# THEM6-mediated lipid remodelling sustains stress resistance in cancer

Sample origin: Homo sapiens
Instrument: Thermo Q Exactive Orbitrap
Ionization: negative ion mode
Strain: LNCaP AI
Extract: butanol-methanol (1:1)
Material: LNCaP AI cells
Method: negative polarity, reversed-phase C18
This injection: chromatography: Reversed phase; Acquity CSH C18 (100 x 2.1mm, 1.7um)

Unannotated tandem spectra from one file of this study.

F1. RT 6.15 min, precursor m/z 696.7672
ions:
  52.025: 438
  107.113: 530
  113.051: 477
  413.014: 626
  526.742: 601
  544.760: 999

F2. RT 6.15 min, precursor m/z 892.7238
ions:
  96.970: 999
  98.970: 558
  166.120: 585
  289.057: 527
  320.065: 516
  490.413: 533
  586.288: 664
  598.784: 955
  717.954: 526

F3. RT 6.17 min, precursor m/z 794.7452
ions:
  82.896: 492
  96.124: 424
  98.903: 427
  115.070: 458
  544.757: 999
  562.772: 583

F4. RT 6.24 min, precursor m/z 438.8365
ions:
  50.349: 151
  51.610: 154
  67.258: 192
  91.317: 888
  96.970: 999
  99.831: 208
  170.267: 224
  173.029: 217
  189.421: 220
  300.866: 510

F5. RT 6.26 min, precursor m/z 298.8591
ions:
  82.950: 948
  133.934: 876
  156.002: 999

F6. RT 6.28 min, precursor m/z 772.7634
ions:
  61.959: 180
  71.984: 183
  96.970: 450
  112.931: 213
  160.037: 190
  161.920: 190
  194.947: 313
  424.795: 408
  442.807: 999
  460.818: 838
  478.829: 906

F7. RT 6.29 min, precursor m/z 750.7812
ions:
  96.970: 371
  108.040: 103
  166.830: 106
  176.937: 123
  194.947: 395
  198.918: 127
  200.070: 117
  216.929: 191
  332.151: 117
  382.873: 108
  402.816: 124
  420.827: 245
  438.837: 131
  456.846: 999

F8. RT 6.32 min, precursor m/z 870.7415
ions:
  87.927: 438
  96.969: 529
  442.806: 707
  460.819: 999
  527.379: 595
  576.809: 803
  639.582: 587

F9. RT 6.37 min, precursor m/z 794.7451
ions:
  96.970: 585
  146.925: 654
  279.231: 727
  305.250: 872
  456.713: 704
  476.003: 647
  526.750: 718
  527.649: 630
  544.754: 999
  620.998: 635

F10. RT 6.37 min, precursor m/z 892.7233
ions:
  96.970: 922
  159.993: 616
  226.122: 620
  420.125: 639
  544.759: 776
  580.774: 999
  598.789: 952
  620.811: 757
  747.544: 677

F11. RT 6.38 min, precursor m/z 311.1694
ions:
  67.916: 7
  77.896: 8
  98.101: 8
  183.012: 19
  195.123: 9
  264.295: 8
  311.169: 999

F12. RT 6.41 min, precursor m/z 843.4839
ions:
  81.112: 64
  87.874: 94
  96.960: 294
  152.997: 77
  249.836: 73
  253.218: 879
  281.249: 999
  331.691: 69
  579.868: 85
  624.550: 75
  745.503: 384

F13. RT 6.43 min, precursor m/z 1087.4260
ions:
  78.959: 181
  96.969: 340
  198.918: 488
  216.929: 999
  314.905: 84
  405.675: 35
  405.730: 41
  696.756: 42

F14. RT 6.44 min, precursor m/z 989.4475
ions:
  74.931: 45
  78.959: 73
  96.970: 533
  119.893: 47
  198.918: 737
  216.928: 999
  374.658: 48
  533.300: 55
  558.101: 47
  651.385: 49

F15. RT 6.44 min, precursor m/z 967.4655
ions:
  78.959: 254
  79.087: 26
  87.873: 30
  96.970: 999
  100.102: 29
  118.993: 35
  143.883: 34
  165.948: 30
  176.936: 128
  194.947: 224
  202.252: 30
  308.112: 29
  332.030: 31
  336.197: 33
  565.919: 45
  566.016: 34
  659.515: 195
  771.507: 393
  790.722: 35
  938.698: 42

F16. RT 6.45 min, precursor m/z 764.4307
ions:
  96.970: 80
  259.243: 97
  303.234: 999
  380.220: 119
  476.026: 71
  533.771: 61
  544.500: 60
  602.949: 68
  666.453: 216
  754.052: 70

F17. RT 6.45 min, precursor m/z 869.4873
ions:
  78.959: 223
  96.970: 999
  176.936: 84
  194.947: 89
  469.842: 23
  569.911: 26
  659.513: 107
  771.505: 129

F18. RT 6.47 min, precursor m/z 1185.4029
ions:
  94.895: 75
  96.970: 133
  159.895: 78
  164.792: 74
  198.918: 537
  216.929: 999
  314.908: 90
  315.171: 88
  385.898: 83
  537.795: 89
  1026.870: 106
  1142.917: 110

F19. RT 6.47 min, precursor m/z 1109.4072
ions:
  78.959: 144
  80.096: 90
  96.970: 322
  103.122: 100
  117.860: 92
  143.899: 90
  143.942: 97
  198.918: 104
  216.930: 161
  219.834: 88
  295.094: 108
  300.867: 922
  318.877: 999
  336.886: 484
  410.928: 100
  442.787: 125
  469.917: 112

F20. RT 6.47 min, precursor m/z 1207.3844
ions:
  92.045: 85
  96.970: 127
  127.064: 108
  155.002: 100
  198.919: 128
  216.928: 180
  296.283: 105
  300.866: 549
  318.878: 767
  336.889: 999
  336.926: 113
  347.387: 106
  505.107: 100
  749.940: 110

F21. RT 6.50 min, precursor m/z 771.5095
ions:
  78.959: 184
  96.970: 999
  123.158: 23
  253.217: 36
  255.233: 22
  279.233: 32
  281.248: 32
  468.386: 20
  539.410: 20
  577.015: 21
  606.711: 22
  659.514: 86
  718.197: 21
  771.513: 32

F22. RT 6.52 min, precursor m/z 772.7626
ions:
  57.999: 86
  75.894: 91
  78.959: 264
  88.007: 112
  96.970: 999
  127.142: 109
  253.218: 422
  254.220: 154
  279.234: 137
  280.236: 138
  281.250: 158
  359.257: 111
  424.792: 176
  442.808: 560
  460.818: 408
  472.072: 141
  478.829: 482

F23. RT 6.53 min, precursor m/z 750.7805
ions:
  57.959: 81
  78.958: 125
  81.978: 85
  96.970: 158
  100.045: 84
  176.936: 148
  194.947: 122
  216.927: 130
  308.805: 111
  402.814: 205
  420.825: 214
  438.836: 153
  456.848: 999
  538.414: 113
  706.591: 111

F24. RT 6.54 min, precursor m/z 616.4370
ions:
  61.916: 28
  96.970: 55
  161.206: 29
  228.023: 28
  253.193: 60
  253.217: 999
  380.221: 44

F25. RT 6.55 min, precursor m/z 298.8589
ions:
  64.541: 923
  65.267: 828
  65.608: 741
  90.471: 999
  134.817: 892

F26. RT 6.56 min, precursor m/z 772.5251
ions:
  55.906: 88
  96.970: 506
  97.940: 83
  192.118: 99
  253.218: 699
  254.221: 539
  279.233: 999
  280.238: 711
  281.249: 916
  282.252: 886
  307.264: 722
  308.268: 551
  424.800: 129
  442.807: 178
  460.816: 235
  478.830: 175
  544.775: 109
  558.792: 101
  576.807: 110
  772.526: 469

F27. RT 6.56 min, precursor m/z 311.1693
ions:
  125.124: 7
  183.012: 18
  311.169: 999

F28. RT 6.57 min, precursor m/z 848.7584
ions:
  96.969: 799
  130.828: 588
  184.849: 460
  194.946: 701
  223.958: 511
  280.700: 476
  438.836: 571
  456.842: 999
  565.487: 566
  665.909: 486

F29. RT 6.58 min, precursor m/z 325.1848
ions:
  76.931: 7
  121.854: 9
  135.007: 9
  139.915: 8
  151.861: 9
  183.012: 16
  192.059: 8
  247.062: 9
  325.185: 999

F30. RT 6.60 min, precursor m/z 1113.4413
ions:
  78.959: 110
  96.970: 273
  198.918: 637
  215.260: 46
  216.929: 999
  451.045: 47
  1019.349: 56

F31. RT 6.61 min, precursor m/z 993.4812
ions:
  70.072: 35
  78.959: 329
  83.947: 42
  96.970: 999
  121.935: 38
  176.936: 75
  194.946: 81
  574.890: 48
  685.529: 186
  797.520: 364
  798.532: 52

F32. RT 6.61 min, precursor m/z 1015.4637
ions:
  78.959: 302
  96.970: 575
  198.918: 852
  216.929: 999
  612.083: 70
  827.927: 81
  994.605: 71

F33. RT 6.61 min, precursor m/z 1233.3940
ions:
  96.970: 172
  97.953: 96
  111.108: 113
  198.918: 139
  216.929: 227
  260.152: 129
  300.865: 999
  318.877: 887
  336.887: 838
  571.779: 129
  748.839: 143
  848.826: 138
  864.273: 131
  1162.481: 127

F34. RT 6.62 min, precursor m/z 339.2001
ions:
  52.254: 22
  56.193: 23
  82.722: 26
  91.323: 73
  91.968: 25
  330.417: 39
  339.201: 999

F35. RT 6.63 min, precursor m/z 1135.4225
ions:
  78.958: 108
  96.970: 255
  157.832: 105
  185.883: 115
  198.919: 127
  206.017: 125
  216.928: 259
  300.866: 999
  318.878: 898
  330.206: 105
  336.888: 461
  601.750: 139
  762.190: 145
  883.211: 124

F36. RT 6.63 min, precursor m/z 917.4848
ions:
  78.959: 104
  96.970: 765
  123.931: 99
  186.189: 86
  198.918: 999
  216.929: 817
  247.871: 99
  326.099: 112
  326.140: 91
  345.853: 101

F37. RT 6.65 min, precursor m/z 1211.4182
ions:
  96.970: 191
  198.918: 540
  216.929: 999
  326.028: 98
  331.841: 91
  382.895: 96
  641.021: 112
  813.770: 112

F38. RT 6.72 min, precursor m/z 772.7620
ions:
  152.996: 54
  253.217: 81
  254.220: 40
  279.233: 959
  280.236: 741
  281.249: 999
  282.252: 704
  307.264: 49
  308.268: 54

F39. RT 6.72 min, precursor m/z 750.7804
ions:
  78.959: 123
  96.970: 263
  109.977: 132
  194.947: 247
  227.201: 162
  253.217: 187
  255.226: 137
  336.884: 194
  402.816: 193
  420.824: 862
  426.417: 172
  438.836: 554
  456.843: 999

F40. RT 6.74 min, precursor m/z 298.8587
ions:
  55.078: 720
  69.030: 904
  69.071: 814
  298.859: 999

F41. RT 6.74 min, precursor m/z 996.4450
ions:
  78.959: 168
  89.993: 83
  96.970: 999
  176.936: 391
  194.947: 312
  266.312: 86
  407.923: 102
  564.255: 95

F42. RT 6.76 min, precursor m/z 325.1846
ions:
  91.317: 48
  183.012: 14
  301.832: 8
  325.185: 999

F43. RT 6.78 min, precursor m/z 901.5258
ions:
  78.959: 552
  96.970: 67
  152.996: 392
  171.007: 999
  173.133: 46
  180.854: 45
  209.164: 39
  255.234: 671
  281.249: 386
  391.226: 96
  511.937: 48
  673.481: 209
  860.155: 56
  901.528: 328

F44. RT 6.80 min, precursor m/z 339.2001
ions:
  90.925: 24
  162.826: 27
  248.972: 29
  339.200: 999

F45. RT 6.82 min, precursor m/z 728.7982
ions:
  401.035: 181
  434.865: 999
  575.453: 180
  576.809: 302

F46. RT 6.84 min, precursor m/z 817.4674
ions:
  96.960: 52
  152.995: 102
  200.103: 27
  219.973: 24
  227.202: 252
  281.249: 999
  282.254: 37
  455.239: 42
  608.519: 32
  709.442: 32
  719.487: 384
  723.079: 31

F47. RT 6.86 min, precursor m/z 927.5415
ions:
  78.959: 576
  96.970: 87
  107.053: 67
  152.996: 423
  171.007: 964
  281.249: 999
  308.305: 80
  334.296: 66
  409.193: 74
  417.242: 77
  428.313: 67
  639.849: 73
  699.496: 152
  817.142: 78
  858.418: 87
  927.541: 289

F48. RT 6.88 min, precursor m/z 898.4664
ions:
  66.075: 33
  78.959: 213
  96.970: 999
  161.114: 38
  176.936: 247
  183.237: 38
  194.947: 151
  269.070: 45
  352.106: 41
  454.892: 41
  470.671: 46
  476.206: 43

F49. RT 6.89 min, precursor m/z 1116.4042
ions:
  78.959: 114
  84.029: 50
  96.970: 392
  106.863: 62
  198.918: 388
  216.929: 999
  282.860: 62
  314.905: 134
  392.310: 75
  461.273: 65
  685.093: 70

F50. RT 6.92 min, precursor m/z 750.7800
ions:
  96.970: 180
  128.973: 95
  171.124: 99
  216.928: 218
  227.201: 240
  228.205: 175
  253.218: 560
  254.221: 523
  255.223: 153
  371.788: 116
  402.103: 102
  420.827: 281
  438.835: 489
  456.848: 999
  690.506: 180

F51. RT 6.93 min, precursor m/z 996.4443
ions:
  78.034: 53
  78.959: 118
  96.970: 999
  155.925: 58
  176.936: 128
  194.947: 339
  686.224: 70
  697.575: 66
  800.496: 88

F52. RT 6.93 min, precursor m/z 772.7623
ions:
  87.008: 59
  94.873: 53
  96.969: 70
  97.993: 55
  253.218: 59
  259.712: 69
  279.233: 999
  280.236: 826
  281.249: 853
  282.253: 712
  399.453: 53
  424.798: 121
  442.810: 221
  460.820: 80
  478.829: 130

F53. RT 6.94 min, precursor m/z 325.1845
ions:
  50.945: 7
  72.090: 8
  142.039: 7
  183.012: 17
  325.185: 999

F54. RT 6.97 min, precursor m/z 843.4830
ions:
  61.955: 26
  96.960: 54
  124.959: 28
  152.996: 73
  189.862: 29
  253.218: 419
  281.217: 36
  281.249: 999
  686.662: 32
  710.926: 37
  745.507: 431
  760.882: 37

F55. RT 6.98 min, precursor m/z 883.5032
ions:
  78.959: 231
  96.970: 999
  176.937: 48
  180.825: 46
  241.012: 58
  536.608: 48
  536.698: 47
  785.529: 66
  817.263: 53

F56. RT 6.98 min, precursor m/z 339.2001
ions:
  50.017: 17
  279.862: 28
  302.867: 27
  339.200: 999

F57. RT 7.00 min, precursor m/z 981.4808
ions:
  78.959: 295
  96.970: 999
  176.937: 117
  194.947: 103
  363.672: 89
  673.539: 82
  785.525: 508

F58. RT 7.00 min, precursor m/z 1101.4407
ions:
  78.959: 158
  96.970: 274
  107.979: 69
  118.148: 73
  198.918: 567
  210.797: 70
  216.928: 999
  258.710: 78
  314.907: 124
  418.683: 81

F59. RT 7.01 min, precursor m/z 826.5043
ions:
  78.959: 263
  96.970: 999
  135.105: 30
  175.816: 36
  233.730: 34
  262.071: 34
  307.698: 39
  315.865: 34
  345.036: 36
  455.437: 34
  534.290: 35
  788.263: 44

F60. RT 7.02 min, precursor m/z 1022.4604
ions:
  78.959: 340
  96.897: 47
  96.970: 999
  111.860: 53
  141.142: 66
  176.936: 275
  186.867: 59
  194.946: 220
  645.741: 63
  737.312: 62
  946.691: 74
